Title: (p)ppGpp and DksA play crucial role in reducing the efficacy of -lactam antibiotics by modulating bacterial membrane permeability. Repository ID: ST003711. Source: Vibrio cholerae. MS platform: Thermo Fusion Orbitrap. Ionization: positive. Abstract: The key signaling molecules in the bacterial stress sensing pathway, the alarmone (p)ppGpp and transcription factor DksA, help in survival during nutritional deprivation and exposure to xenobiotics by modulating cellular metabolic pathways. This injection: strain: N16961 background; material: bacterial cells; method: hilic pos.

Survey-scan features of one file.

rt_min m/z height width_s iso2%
16.43 326.8515 6.9e3 394 -
16.43 138.1359 6.2e3 181 -
16.46 263.2494 1.0e4 57 -
16.46 562.6273 6.0e3 48 -
16.46 448.1170 5.7e3 55 -
16.46 484.6528 5.6e3 89 -
16.49 175.1329 1.4e4 124 -
16.49 278.9518 1.4e4 424 -
16.49 176.0926 5.7e3 11 -
16.55 171.1016 7.7e3 234 -
16.55 466.1487 5.7e3 37 -
16.55 127.0867 5.4e3 20 -
16.58 420.3190 3.6e4 685 -
16.58 137.1074 6.7e3 394 -
16.60 394.3469 6.6e3 399 -
16.60 235.1905 5.5e3 30 -
16.63 253.1799 6.5e3 169 -
16.63 484.0761 5.6e3 67 -
16.66 176.0931 7.5e3 21 -
16.69 331.0450 5.5e3 48 -
16.72 195.1228 1.4e4 35 -
16.72 283.2632 7.5e3 245 -
16.72 269.2476 6.6e3 412 -
16.75 247.2268 2.4e4 753 -
16.75 378.6808 7.3e3 48 -
16.75 485.0734 5.5e3 66 -
16.75 355.0115 5.4e3 108 -
16.78 332.8110 6.2e3 30 -
16.81 229.1435 6.1e3 178 -
16.81 380.7071 5.9e3 46 -
16.81 323.2987 5.9e3 43 -
16.81 334.8647 5.9e3 87 -
16.81 392.6577 5.4e3 21 -
16.84 110.0601 6.5e3 327 -
16.87 118.0864 2.5e4 754 -
16.87 118.0686 1.0e4 250 -
16.87 255.2431 6.7e3 108 -
16.90 184.0455 2.5e4 344 -
16.90 176.0230 1.3e4 358 -
16.90 282.2792 6.9e3 200 -
16.90 544.5120 5.7e3 20 -
16.93 235.1904 6.2e3 110 -
16.93 169.0860 5.9e3 51 -
16.96 138.9195 8.8e3 199 -
16.96 199.1917 5.8e3 82 -
16.99 310.8203 5.8e3 94 -
17.02 195.1228 1.3e4 23 -
17.05 155.1067 1.0e4 192 -
17.05 223.1693 6.5e3 39 -
17.08 123.1169 5.6e3 46 -
17.08 199.1329 5.5e3 46 -
17.11 202.0560 7.4e3 140 -
17.11 266.8392 6.1e3 170 -
17.14 159.1016 6.0e3 147 -
17.14 163.0390 5.9e3 201 -
17.14 145.0972 5.7e3 135 -
17.17 71.0857 1.6e4 760 -
17.20 143.1067 1.5e4 231 -
17.20 204.1231 6.3e3 41 -
17.26 155.1431 1.0e4 142 -
17.26 176.0922 5.9e3 27 -
17.28 447.1166 2.4e4 270 -
17.28 175.1329 1.3e4 27 -
17.28 177.0547 5.6e3 158 -
17.31 253.2163 5.6e3 92 -
17.31 243.2320 5.4e3 43 -
17.31 372.3190 5.4e3 41 -
17.34 195.1228 1.2e4 25 -
17.34 234.1336 1.0e4 501 -
17.34 315.2531 6.8e3 89 -
17.34 177.1121 6.3e3 241 -
17.34 684.2030 5.6e3 78 -
17.37 263.2494 9.4e3 119 -
17.37 151.1118 8.7e3 254 -
17.37 537.1659 7.6e3 186 -
17.37 223.1693 5.9e3 36 -
17.37 408.7229 5.9e3 105 -
17.37 298.2207 5.6e3 23 -
17.40 143.0816 7.1e3 179 -
17.40 218.9433 5.4e3 36 -
17.40 484.0761 5.4e3 114 -
17.40 392.6577 5.4e3 50 -
17.43 200.1726 1.1e4 284 -
17.43 96.0445 6.4e3 94 -
17.43 191.1278 5.7e3 23 -
17.43 176.0927 5.6e3 50 -
17.43 186.1489 5.4e3 20 -
17.46 85.1013 2.6e4 769 -
17.46 123.0846 7.1e3 197 -
17.46 236.1129 7.1e3 316 -
17.49 84.0809 5.7e3 204 -
17.49 283.2247 5.6e3 30 -
17.49 546.6534 5.5e3 34 -
17.49 289.1412 5.4e3 30 -
17.55 483.0760 1.6e4 346 -
17.55 167.1067 8.8e3 211 -
17.55 345.0871 6.2e3 233 -
17.55 114.0551 5.8e3 131 -
17.58 171.1380 1.9e4 273 -
17.58 457.2716 7.9e3 300 -
17.58 252.9188 7.6e3 426 -
17.58 348.3109 7.3e3 188 -
17.61 153.0910 7.0e3 358 -
17.64 219.0176 1.4e4 174 -
17.67 144.0656 6.9e3 341 -
17.67 297.2400 6.2e3 62 -
17.70 134.0812 9.2e3 358 -
17.70 116.1071 5.5e3 128 -
17.76 256.2635 8.3e3 375 -
17.76 485.0735 5.8e3 32 -
17.76 127.0867 5.4e3 69 -
17.79 183.1016 8.5e3 213 -
17.79 187.1329 5.7e3 64 -
17.82 177.0071 1.8e4 218 -
17.82 157.0860 7.4e3 296 -
17.82 122.0601 6.8e3 392 -
17.82 123.1169 5.6e3 90 -
17.85 81.0700 1.5e4 172 -
17.85 72.0445 5.8e3 170 -
17.88 465.1426 6.3e4 250 -
17.88 133.0860 1.4e4 314 -
17.88 217.2162 1.0e4 156 -
17.88 127.1118 7.9e3 185 -
17.88 170.1176 6.7e3 240 -
17.88 253.2163 5.5e3 105 -
17.91 572.6771 5.6e3 11 -
17.94 114.0663 7.8e3 770 -
17.94 183.1380 7.8e3 243 -
17.94 283.2247 5.9e3 76 -
17.97 136.0216 4.1e4 508 -
17.97 446.1194 3.3e4 259 -
17.97 98.9755 1.7e4 385 -
17.97 141.0911 8.9e3 154 -
17.97 467.1401 8.3e3 16 -
17.97 227.2006 8.3e3 302 -
17.97 98.0602 5.7e3 169 -
17.97 99.0554 5.5e3 57 -
18.00 116.0707 1.7e4 472 -
18.03 127.0754 8.8e3 250 -
18.06 185.1172 7.6e3 193 -
18.06 211.1693 7.1e3 170 -
18.09 466.1396 2.3e4 264 -
18.09 218.0336 1.7e4 229 -
18.09 158.9965 1.4e4 256 -
18.09 195.1228 1.2e4 9 -
18.12 101.0598 2.4e4 502 -
18.12 202.1074 5.4e3 39 -
18.14 79.0214 5.4e4 298 -
18.14 169.1223 1.0e4 183 -
18.14 199.1917 6.3e3 92 -
18.14 176.0926 5.7e3 32 -
18.17 185.1536 1.3e4 165 -
18.17 164.1363 1.0e4 474 -
18.17 144.1020 6.8e3 96 -
18.17 160.0455 6.4e3 202 -
18.17 181.1223 6.0e3 41 -
18.20 153.1274 2.5e4 241 -
18.20 111.1169 2.4e4 344 -
18.20 116.0166 1.7e4 579 -
18.20 142.0350 1.5e4 456 -
18.20 195.1225 1.0e4 11 -
18.20 142.0863 7.0e3 99 -
18.20 106.0864 5.6e3 133 -
18.20 328.7356 5.5e3 62 -
18.23 140.1152 1.7e4 213 -
18.23 75.0918 7.7e3 110 -
18.23 213.1486 5.8e3 18 -
18.26 287.2217 8.2e4 344 -
18.26 137.1325 4.2e4 309 -
18.26 217.1799 6.3e3 149 -
18.26 331.2844 6.3e3 167 -
18.29 294.7900 6.0e3 16 -
18.29 414.6183 5.7e3 12 -
18.32 199.1693 7.6e4 215 -
18.32 170.0965 1.3e4 194 -
18.32 270.8287 9.5e3 202 -
18.32 444.4049 7.8e3 128 -
18.32 195.9771 5.9e3 66 -
18.35 125.0962 1.2e4 151 -
18.35 111.0806 9.2e3 194 -
18.35 429.0890 8.7e3 57 -
18.35 466.1487 7.4e3 99 -
18.35 195.0877 7.1e3 357 -
18.35 223.1693 6.2e3 90 -
18.35 218.9433 5.7e3 16 -
18.35 274.2741 5.6e3 14 -
18.38 305.2516 2.5e4 311 -
18.38 195.1228 1.1e4 11 -
18.38 221.1536 8.8e3 206 -
18.41 219.1744 8.7e3 170 -
18.41 95.0605 6.9e3 114 -
18.41 284.8054 5.8e3 268 -
18.44 73.0650 1.3e4 220 -
18.44 300.2898 7.3e3 66 -
18.44 141.0659 6.1e3 366 -
18.47 109.1013 8.0e3 140 -
18.50 116.9860 7.4e3 261 -
18.50 176.0927 5.7e3 28 -
18.53 215.1642 1.0e4 241 -
18.53 162.0761 7.2e3 220 -
18.53 217.0496 5.9e3 131 -
18.56 271.2268 1.3e4 256 -
18.56 83.0857 7.2e3 167 -
18.56 177.0547 6.1e3 18 -
18.56 421.3222 6.1e3 101 -
18.59 139.0754 1.7e4 264 -
18.59 129.0911 6.6e3 217 -
18.62 90.0551 1.3e4 699 -
18.62 195.1228 1.2e4 14 -
18.62 309.2466 7.0e3 170 -
18.68 234.2428 1.9e4 158 -
18.68 209.1536 6.9e3 382 -
18.71 124.0394 5.1e4 687 -
18.71 263.2491 8.3e3 18 -
18.74 84.0445 9.1e3 117 -
18.74 344.7432 6.1e3 16 -
18.77 195.1228 1.4e4 14 -
18.77 175.1329 1.3e4 78 -
18.77 75.0554 1.0e4 222 -
18.77 87.0442 7.3e3 222 -
18.77 268.1041 6.0e3 82 -
18.77 84.0809 5.6e3 11 -
18.80 152.1282 1.5e4 268 -
18.80 176.0930 7.5e3 18 -
18.80 288.7820 5.5e3 53 -
18.80 204.1231 5.5e3 62 -
18.80 95.0857 5.4e3 87 -
18.82 113.0598 6.5e3 163 -
18.82 248.1857 5.7e3 16 -
18.85 207.1744 1.1e4 218 -
18.85 241.2162 1.1e4 176 -
18.85 173.1172 6.6e3 305 -
18.88 371.1013 1.4e4 179 -
18.88 128.1071 6.4e3 227 -
18.88 394.3470 5.5e3 53 -
18.91 115.0885 7.5e3 62 -
18.94 288.2250 1.5e4 277 -
18.94 175.1328 1.1e4 9 -
18.94 136.0758 1.1e4 233 -
18.94 197.1536 9.8e3 234 -
18.94 174.1125 7.2e3 442 -
18.94 221.1384 7.0e3 123 -
18.94 538.1629 5.6e3 25 -
18.94 158.0812 5.5e3 107 -
18.94 239.1490 5.4e3 71 -
18.97 300.2898 6.0e3 11 -
18.97 290.2771 5.9e3 213 -
19.00 126.0550 8.2e3 323 -
19.00 190.1074 6.6e3 73 -
19.00 176.0929 6.3e3 16 -
19.00 187.0965 5.8e3 66 -
19.00 181.1223 5.8e3 34 -
19.03 297.2173 2.6e4 706 -
19.03 255.2319 1.5e4 233 -
19.03 168.1231 7.1e3 220 -
19.03 86.0966 5.4e3 32 -
19.06 328.7356 5.4e3 34 -
19.09 203.2230 6.4e4 321 -
19.09 235.1904 5.4e3 18 -
19.12 151.0965 2.0e4 563 -
19.12 86.0602 1.0e4 355 -
19.12 484.6529 5.8e3 43 -
19.12 298.2207 5.4e3 69 -
19.15 195.1229 1.2e4 27 -
19.15 213.1849 9.5e3 318 -
19.15 107.0856 6.1e3 59 -
19.18 448.1169 7.1e3 137 -
19.18 125.0598 5.4e3 11 -
19.21 131.0816 2.3e4 758 -
19.21 145.0972 5.5e3 90 -
19.21 217.1799 5.4e3 14 -
19.24 120.9663 5.4e3 7 -
19.30 272.2221 1.0e4 21 -
19.30 306.7400 6.3e3 39 -
19.30 306.2640 6.2e3 83 -
19.30 302.8688 5.4e3 18 -
19.33 123.0554 5.1e4 625 -
19.33 104.0707 1.2e4 460 -
19.33 125.0710 1.0e4 224 -
19.33 315.2531 5.9e3 41 -
19.33 380.6724 5.7e3 20 -
19.36 297.2424 1.0e4 9 -
19.39 375.0795 1.4e4 9 -
19.39 337.2141 7.6e3 9 -
19.39 110.0714 5.5e3 82 -
19.42 373.1210 1.7e4 9 -
19.42 299.2582 1.4e4 14 -
19.42 460.2940 9.4e3 7 -
19.42 289.1412 6.4e3 82 -
19.42 239.2006 5.4e3 28 -
19.45 389.0951 3.9e4 11 -
19.45 463.0276 1.4e4 9 -
19.48 403.1108 3.2e4 9 -
19.48 387.1367 1.1e4 7 -
19.48 477.0434 1.1e4 7 -
19.48 263.2494 1.0e4 99 -
19.48 173.0822 7.5e3 21 -
19.48 98.0602 5.9e3 62 -
19.50 166.0863 1.7e4 728 -
19.53 332.1623 4.6e4 11 -
19.53 194.1539 1.6e4 18 -
19.53 318.8427 1.1e4 99 -
19.53 332.2796 7.7e3 11 -
19.53 194.1037 7.2e3 14 -
19.53 376.3060 6.1e3 7 -
19.56 818.3593 2.1e4 7 -
19.56 616.4630 1.8e4 9 -
19.56 660.4894 1.6e4 7 -
19.56 226.1802 1.4e4 53 -
19.56 394.2896 8.1e3 27 -
19.56 111.0666 6.5e3 78 -
19.59 658.5101 8.4e4 9 -
19.59 468.3896 8.3e4 9 -
19.59 512.4158 8.2e4 9 -
19.59 343.2956 7.9e4 9 -
19.59 556.4420 7.7e4 9 -
19.59 484.2542 7.0e4 9 -
19.59 584.4734 6.1e4 11 -
19.59 600.4682 5.8e4 9 -
19.59 702.5362 5.2e4 9 -
19.59 644.4944 5.1e4 7 -
19.59 628.4997 4.4e4 11 -
19.59 746.5624 4.0e4 7 -
19.59 590.4264 3.7e4 7 -
19.59 672.5258 3.5e4 7 -
19.59 688.5207 3.1e4 9 -
19.59 327.0082 2.9e4 12 -
19.59 346.2773 2.8e4 9 -
19.59 634.4526 2.7e4 7 -
19.59 329.0053 2.5e4 12 -
19.59 678.4788 2.5e4 5 -
19.59 238.1802 2.1e4 11 -
19.59 528.4108 2.1e4 9 -
19.59 732.5470 2.1e4 7 -
19.59 278.1751 2.0e4 11 -
19.59 228.1958 1.9e4 11 -
19.59 790.5887 1.9e4 11 -
19.59 572.4371 1.8e4 7 -
19.59 484.3846 1.8e4 9 -
19.59 440.3584 1.7e4 11 -
19.59 591.3873 1.7e4 7 -
19.59 576.4108 1.5e4 7 -
19.59 396.3321 1.5e4 7 -
19.59 288.2533 1.4e4 9 -
19.59 498.4002 1.1e4 7 -
19.59 330.2639 1.1e4 11 -
19.59 577.3712 1.1e4 11 -
19.59 502.2436 1.1e4 12 -
19.59 517.3502 9.9e3 14 -
19.59 505.1835 9.8e3 9 -
19.59 310.2013 9.7e3 12 -
19.59 314.2690 8.3e3 16 -
19.59 235.1903 5.7e3 27 -
19.62 496.4208 8.7e4 9 -
19.62 540.4470 7.8e4 9 -
19.62 452.3947 7.0e4 9 -
19.62 293.1748 5.9e4 11 -
19.62 394.3529 5.8e4 9 -
19.62 205.0859 5.5e4 11 -
19.62 424.3633 5.5e4 9 -
19.62 432.2382 5.2e4 11 -
19.62 371.3266 4.3e4 7 -
19.62 473.2647 4.2e4 9 -
19.62 546.4001 4.2e4 11 -
19.62 169.1336 4.0e4 32 -
19.62 408.3685 3.6e4 9 -
19.62 502.3739 3.5e4 7 -
19.62 380.3371 3.4e4 9 -
19.62 415.2116 3.4e4 11 -
19.62 208.1696 2.9e4 9 -
19.62 209.1649 2.1e4 11 -
19.62 458.3476 1.9e4 9 -
19.62 210.1853 1.9e4 12 -
19.62 503.3345 1.9e4 7 -
19.62 331.1308 1.7e4 7 -
19.62 223.0965 1.7e4 12 -
19.62 547.3607 1.5e4 9 -
19.62 428.3372 1.4e4 9 -
19.62 532.3845 1.4e4 7 -
19.62 316.2847 1.3e4 12 -
19.62 195.1229 1.2e4 25 -
19.62 414.3215 1.2e4 7 -
19.62 212.1645 1.1e4 32 -
19.62 352.3058 1.1e4 7 -
19.62 377.3261 1.1e4 9 -
19.62 453.1674 1.0e4 7 -
19.62 368.2199 9.7e3 12 -
19.62 294.2065 9.4e3 11 -
19.62 321.2061 8.7e3 9 -
19.62 286.2378 8.6e3 57 -
19.62 561.3764 7.0e3 7 -
19.65 353.0786 4.5e4 9 -
19.65 315.1227 4.5e4 9 -
19.65 332.1493 4.3e4 9 -
19.65 149.0598 4.1e4 9 -
19.65 343.1541 3.7e4 11 -
19.65 307.1905 3.4e4 11 -
19.65 163.0754 3.0e4 11 -
19.65 381.1100 2.2e4 7 -
19.65 88.0217 2.2e4 9 -
